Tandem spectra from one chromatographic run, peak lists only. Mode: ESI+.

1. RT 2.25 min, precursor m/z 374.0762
strong (>30%): 163.0387
medium (5-30%): 117.0335 135.0436 145.0282 161.0117 164.0420 185.0155 218.9967 237.0072 255.0170 273.0278
weak (<5%): 89.0369 107.0493 124.9896 142.9980 152.9826 170.9991 197.0401 197.1294 215.0509 231.0116 249.0304 267.0375 323.0441 333.0276 341.0480 359.0699 367.0357

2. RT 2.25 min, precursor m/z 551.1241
strong (>30%): 163.0382 195.0867
medium (5-30%): 135.0429 145.0284 164.0426 196.0883 273.0291 411.0587 429.0710
weak (<5%): 138.0689 248.1050 255.0228 393.0502 412.0626 430.0774 447.0809

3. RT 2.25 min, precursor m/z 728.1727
strong (>30%): 163.0389 377.0843
medium (5-30%): 164.0423 378.0881 429.0694
weak (<5%): 145.0288 148.0567 185.0192 197.0419 215.0502 355.1020 359.0736 374.0721 377.0200 379.0879 393.0442 411.0510 555.0787 567.1014 585.1038

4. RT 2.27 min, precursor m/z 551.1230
strong (>30%): 163.0384 195.0871
medium (5-30%): 135.0442 145.0286 164.0414 196.0887 273.0288 411.0629 429.0699
weak (<5%): 165.0442 177.0546 231.0156 255.0160 391.1016 393.0542 412.0600 430.0747

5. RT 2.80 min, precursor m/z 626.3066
strong (>30%): 384.2725 623.0327
medium (5-30%): 101.0697 174.1339 213.0879 226.0807 241.0821 243.1088 258.1067 367.2460 369.1400 385.2780 483.1831 512.3298 541.0081 611.2388 622.0237 624.0329
weak (<5%): 84.0451 183.1499 195.0763 198.0875 240.0967 337.1136 350.2193 478.9886 495.3052 559.0201

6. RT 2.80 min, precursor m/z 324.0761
strong (>30%): 125.0594 153.0539 193.9882 211.9995 230.0094 245.0341
medium (5-30%): 93.0338 110.0361 111.0449 132.0260 152.0461 154.0556 175.0394 175.9768 190.0398 194.9907 199.0445 209.0105 210.0741 210.9927 212.9990 227.0218 231.0120 246.0384
weak (<5%): 126.0658 248.0215 251.0537

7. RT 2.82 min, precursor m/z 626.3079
strong (>30%): 623.0319 624.0349
medium (5-30%): 174.1349 367.2469 384.2723 385.2753 512.3317 541.0093 622.0296
weak (<5%): 101.0714 183.1487 213.0864 226.0829 241.0813 243.1066 337.1155 351.1296 369.1397 413.9799 438.1625 477.9891 478.9901 483.1878 500.2105 513.3340 540.0081 559.0165 611.2393

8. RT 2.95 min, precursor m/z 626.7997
strong (>30%): 623.0328 624.0345
medium (5-30%): 478.0000 541.0089 542.0091 625.0397
weak (<5%): 373.9626 385.2663 457.9872 540.0090 560.0264 622.0153

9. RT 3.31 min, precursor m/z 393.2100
strong (>30%): 163.0376 393.2093
medium (5-30%): 120.0797

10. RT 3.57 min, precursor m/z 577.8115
strong (>30%): 172.1083
medium (5-30%): 136.0745 155.0832 241.1282 269.1239 286.1485 528.2711
weak (<5%): 86.0978 127.0877 152.0781 163.0381 173.1058 243.1362 259.0935 398.2406 416.2559 500.2779 575.2413 576.1968

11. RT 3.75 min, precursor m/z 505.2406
strong (>30%): 505.2410
medium (5-30%): 137.0593 251.1067 311.1261
weak (<5%): 133.0647 138.0642 149.0285 161.0572 170.0305 175.0754 187.0775 199.0763 200.0438 203.0527 239.1813 247.0752 252.1085 264.1141 279.0993 291.1024 292.1065 312.1302 323.1327 325.1774 326.2109 344.2210 377.1642 419.1782

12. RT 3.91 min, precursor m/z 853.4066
strong (>30%): 183.1491 211.1438 415.2342 853.4091
medium (5-30%): 184.1523 188.0700 205.0964 268.1669 318.1813 355.1971 416.2354 484.2390 646.2939 737.3675 737.8687 751.3644 751.8658 752.3678 821.4077 821.9098 822.4110
weak (<5%): 598.2826 614.2979 614.7979 694.8228 738.3685 844.4028 845.4038

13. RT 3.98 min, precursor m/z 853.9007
strong (>30%): 183.1494 211.1435 415.2331 853.8997
medium (5-30%): 70.0661 184.1495 188.0716 205.0983 212.1461 268.1650 318.1778 355.1944 416.2362 484.2415 599.2662 614.7863 737.8552 738.3626 738.8639 751.8571 752.3575 752.8533 821.8991 822.3989
weak (<5%): 466.2289 686.3044 719.8598 852.3939

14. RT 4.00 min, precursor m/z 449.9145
strong (>30%): 378.2002 379.2025
medium (5-30%): 163.0410 217.1356 246.1210 247.1086 265.1146 332.1960 360.1895
weak (<5%): 110.0687 120.0779 219.1115 377.2115 448.1846

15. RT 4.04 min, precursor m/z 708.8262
strong (>30%): 183.1483 188.0705 205.0971 415.2346 585.7778
medium (5-30%): 104.0534 145.0495 146.0598 159.0912 189.0755 206.0984 211.1444 318.1808 413.1932 416.2360 427.1924 453.2004 460.2083 483.7357 554.2481 586.2807 586.7820 600.7848 601.2858 601.7842 618.7870 637.2815 655.2883

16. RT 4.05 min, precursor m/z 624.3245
strong (>30%): 622.0289
medium (5-30%): 540.0060
weak (<5%): 331.9532 393.9715 413.9769 415.9739 455.9868 475.9934 477.9892 541.0075 558.0166

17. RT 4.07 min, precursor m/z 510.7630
strong (>30%): 188.0708
medium (5-30%): 70.0667 84.0821 104.0537 129.1013 132.0817 144.0793 146.0608 159.0900 183.1485 186.1238 189.0735 205.0976 215.1225 273.1520 311.1720 312.1685 318.1826 338.1791 356.1928 374.2033 457.2434 475.2499
weak (<5%): 118.0675 147.0620 404.1960 439.2287 509.2313

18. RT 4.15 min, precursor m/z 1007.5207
strong (>30%): 183.1495 201.1232 211.1437 229.1181 330.1649 342.2002 415.2340 471.2444 478.2511 558.2762 559.2810 705.3759 899.4216 899.9240 939.9807
medium (5-30%): 189.1232 290.1701 324.1574 324.1916 377.2014 416.2353 437.2419 540.2684 768.4030 768.9051 939.4763 998.4568 998.9587

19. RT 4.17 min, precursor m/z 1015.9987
strong (>30%): 1015.9989
medium (5-30%): 183.1489 211.1432 212.1030 325.1865 415.2346 416.2361 422.2413 535.3227 853.4103 913.4518 913.9580 959.4542 983.4942 984.0018
weak (<5%): 205.0997 212.1468 309.1574 326.1870 507.3274 808.3943 853.9130 914.4574 958.9584 959.9661 984.5008 1006.9846 1007.4911

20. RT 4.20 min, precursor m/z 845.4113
strong (>30%): 183.1491 211.1440 415.2343 845.4105
medium (5-30%): 70.0669 159.0916 184.1519 188.0699 205.0968 212.1466 268.1656 318.1810 355.1978 416.2372 484.2412 546.2740 686.8243 729.3677 743.3660 743.8662 744.3693
weak (<5%): 598.2841 600.2985 621.3032 678.3267 687.3244 729.8698 814.3589

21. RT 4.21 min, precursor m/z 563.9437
strong (>30%): 183.1490 188.0703
medium (5-30%): 70.0668 104.0542 129.1016 146.0583 159.0911 169.1343 184.1514 189.0721 205.0964 211.1421 268.1654 318.1807 484.2411
weak (<5%): 86.0973 144.0794 147.0648 157.0969 185.0926 197.1284 217.0829 240.1342 256.0943 295.1009 331.1260 355.1972 513.2446

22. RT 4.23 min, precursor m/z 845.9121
strong (>30%): 183.1482 211.1441 415.2335 845.9099
medium (5-30%): 70.0662 159.0924 184.1530 188.0695 205.0983 212.1467 268.1649 318.1815 355.1996 416.2377 484.2413 546.2720 678.3124 743.3639 743.8611 744.3652
weak (<5%): 342.1840 563.7725 598.2869 600.2965 677.8323 686.8232 729.3734 729.8740

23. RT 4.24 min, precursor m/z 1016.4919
strong (>30%): 1016.4919
medium (5-30%): 183.1483 211.1416 212.1005 325.1840 415.2332 416.2356 422.2456 425.2078 535.3303 538.2869 662.3042 662.8017 809.8851 853.9014 913.9474 914.4455 983.9918 984.4920
weak (<5%): 562.2672

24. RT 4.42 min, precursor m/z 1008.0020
strong (>30%): 415.2342 1008.0016
medium (5-30%): 183.1483 211.1433 212.1018 318.1812 325.1872 416.2371 422.2410 535.3224 546.2744 905.4579 905.9573 950.9600
weak (<5%): 188.0712 205.0974 212.1465 309.1541 507.3283 800.3911 800.8900 845.4081 845.9105 846.4097 906.4587 951.4590 951.9534 999.4960

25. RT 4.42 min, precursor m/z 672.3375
strong (>30%): 188.0713 205.0974
medium (5-30%): 70.0663 84.0825 86.0978 129.1022 146.0632 159.0907 183.1500 184.1070 189.0744 211.1440 212.1030 309.1555 318.1799 325.1873 415.2337 422.2421 669.3311
weak (<5%): 144.0795 195.0749 206.0948 212.1414 319.1866 326.1912 416.2370 462.2374 592.3459

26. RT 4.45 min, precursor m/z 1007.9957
strong (>30%): 415.2343 1007.9935
medium (5-30%): 183.1494 211.1437 212.1021 318.1804 325.1875 416.2387 422.2382 535.3250 546.2756 951.4540
weak (<5%): 188.0710 205.0983 212.1483 309.1575 326.1894 507.3319 791.8754 800.8817 845.9026 846.4044 846.9020 902.9282 905.9482 906.4503 951.9543 999.4869

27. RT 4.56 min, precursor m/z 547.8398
strong (>30%): 313.6917 362.2179 376.2156 376.7181
medium (5-30%): 70.0669 86.0971 118.0852 169.1333 183.1496 211.1439 231.1702 240.1588 254.1542 288.6854 302.6834 314.1942 327.6898 328.1903 336.2030 353.2301 354.2281 362.7192 377.2187 393.2241 410.2520 418.7603 432.7574 433.2588

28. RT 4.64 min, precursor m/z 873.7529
strong (>30%): 183.1486 188.0699 205.0969 211.1438 415.2340 718.3389
medium (5-30%): 70.0664 159.0908 184.1525 189.0741 206.0997 212.1015 256.1301 318.1803 408.2034 416.2378 462.2372 465.2202 513.7434 514.2495 534.2193 546.2726 605.2565 606.2559 690.3448 691.3470 700.3240 719.3438

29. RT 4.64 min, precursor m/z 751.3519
strong (>30%): 751.3527
weak (<5%): 120.0816 229.1553 749.3052 749.3726

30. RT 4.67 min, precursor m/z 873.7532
strong (>30%): 183.1488 188.0703 205.0970 211.1443 212.1034 415.2347 605.2559 718.3425
medium (5-30%): 70.0666 159.0905 169.0967 184.1537 189.0748 256.1290 318.1812 403.1995 408.2044 416.2359 462.2367 465.2219 513.7517 514.2478 534.2197 606.2625 647.3052 690.3466 700.3300 719.3427

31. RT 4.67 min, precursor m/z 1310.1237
strong (>30%): 415.2348 718.3401 1310.1185
medium (5-30%): 183.1500 211.1427 318.1798 416.2390 534.2215 546.2745 587.2471 605.2564 606.2609 647.3078 690.3452 691.3477 700.3333 719.3419 929.4353
weak (<5%): 141.1009 256.1283 403.1953 490.2314 569.2370 701.3346 720.3497 930.4363 1103.5049 1139.5792

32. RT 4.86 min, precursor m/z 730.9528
strong (>30%): 169.1330 197.1279 559.3303 615.8710 730.9526
medium (5-30%): 70.0667 86.0974 170.1363 183.1485 198.1303 211.1435 231.1702 310.2130 324.2286 367.2350 441.3086 461.2681 496.8067 510.8026 511.3038 559.8298 560.3332 601.8732 616.3718 616.8724 672.4149 672.9143 673.4175

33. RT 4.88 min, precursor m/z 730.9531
strong (>30%): 169.1335 197.1280 730.9536
medium (5-30%): 70.0663 86.0973 170.1355 183.1495 198.1315 211.1427 231.1697 310.2128 324.2274 367.2336 388.7403 441.3063 461.2710 496.8059 510.8030 511.3041 559.3303 559.8296 560.3327 601.8743 615.8716 616.3743 616.8777 672.4131 672.9158

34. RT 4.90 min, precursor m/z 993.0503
strong (>30%): 296.1991 340.1613 453.2437 638.3513 653.3609 654.3667 761.7485 762.0781 762.4156
medium (5-30%): 169.1342 197.1285 226.1160 230.1126 244.1639 342.1789 395.2682 454.2484 537.3020 540.2789 545.7953 583.3236 620.3347 635.3502 636.3410 639.3525 762.7498 834.4771 933.5441

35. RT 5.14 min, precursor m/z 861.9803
strong (>30%): 861.9809
medium (5-30%): 169.1324 231.1715 437.2035
weak (<5%): 86.0969 136.0775 183.1475 211.1455 212.1457 296.1982 338.1391 409.2054 438.2087 441.3072 511.2641 550.2883 732.9020 741.9363 742.4398 742.9531 747.4008 755.9020 756.3969 803.4473 803.9556 812.4498 812.9398 813.4415

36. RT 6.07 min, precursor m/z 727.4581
strong (>30%): 313.1753 394.2337 412.2436 483.2834
medium (5-30%): 72.0825 157.1334 185.1257 245.1847 295.1649 384.2520 395.2360 413.2480 484.2841 596.3660
weak (<5%): 171.1109 184.1313 246.1877 284.1977 296.1699 314.1763 366.2357 385.2563 414.2460 485.2825 597.3748

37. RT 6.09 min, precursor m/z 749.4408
strong (>30%): 749.4423
medium (5-30%): 285.2426 504.2758 636.3607 637.3658
weak (<5%): 152.0711

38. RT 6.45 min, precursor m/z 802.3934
strong (>30%): 337.2739 556.3044 557.3067
medium (5-30%): 122.0586 140.0676 152.0697 170.0804 188.0930 220.0388 294.0782 338.2781 368.1525 478.2911 538.2916 539.2905 558.3119 586.3160 587.3105 604.3209 605.3252 766.3878 784.3904
weak (<5%): 124.0734 339.2824 569.3140 640.3404 767.3795 802.3964

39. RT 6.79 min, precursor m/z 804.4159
strong (>30%): 339.2892 558.3198 559.3221
medium (5-30%): 140.0698 152.0708 170.0800 188.0919 220.0356 294.0726 340.2937 480.3087 540.3120 541.3130 560.3267 588.3311 606.3362 768.3915 804.4124
weak (<5%): 122.0599 124.0757 134.0602 153.0725 350.1448 570.3240 607.3414 624.3534 769.3933 786.4041

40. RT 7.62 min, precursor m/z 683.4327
strong (>30%): 683.4368
weak (<5%): 365.0945

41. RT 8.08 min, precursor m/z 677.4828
strong (>30%): 677.4800
medium (5-30%): 184.0725
weak (<5%): 493.3899

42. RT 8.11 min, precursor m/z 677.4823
strong (>30%): 677.4819
medium (5-30%): 184.0713
weak (<5%): 185.0782

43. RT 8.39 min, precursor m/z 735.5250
strong (>30%): 735.5221
weak (<5%): 184.0712

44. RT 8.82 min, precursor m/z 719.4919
strong (>30%): 719.4933
weak (<5%): 365.1017 716.4568

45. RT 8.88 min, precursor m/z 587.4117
strong (>30%): 587.4137
weak (<5%): 558.0125

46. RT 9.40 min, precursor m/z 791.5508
strong (>30%): 184.0733 791.5495
medium (5-30%): 605.5544
weak (<5%): 311.2899 312.2954 365.1046 603.5466 604.5359 606.5596 607.5534

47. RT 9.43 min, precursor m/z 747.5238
strong (>30%): 747.5221
weak (<5%): 184.0718 312.3015 365.1111 603.5343 744.4875

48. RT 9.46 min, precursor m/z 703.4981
strong (>30%): 703.4965
medium (5-30%): 699.9744 700.4849
weak (<5%): 184.0730 365.1069 603.5361

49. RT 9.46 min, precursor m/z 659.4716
strong (>30%): 659.4707
medium (5-30%): 184.0718
weak (<5%): 365.1055

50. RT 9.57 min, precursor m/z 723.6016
strong (>30%): 723.6014

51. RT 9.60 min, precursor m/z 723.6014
strong (>30%): 723.6024

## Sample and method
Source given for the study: food metagenome
Mass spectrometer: maXis
Preparation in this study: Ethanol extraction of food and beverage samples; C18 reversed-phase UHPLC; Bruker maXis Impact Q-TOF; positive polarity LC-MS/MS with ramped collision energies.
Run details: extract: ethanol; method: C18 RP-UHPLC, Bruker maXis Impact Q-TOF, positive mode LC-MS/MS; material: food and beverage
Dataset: Global Foodomics dataset 3500
Tags: food
Repository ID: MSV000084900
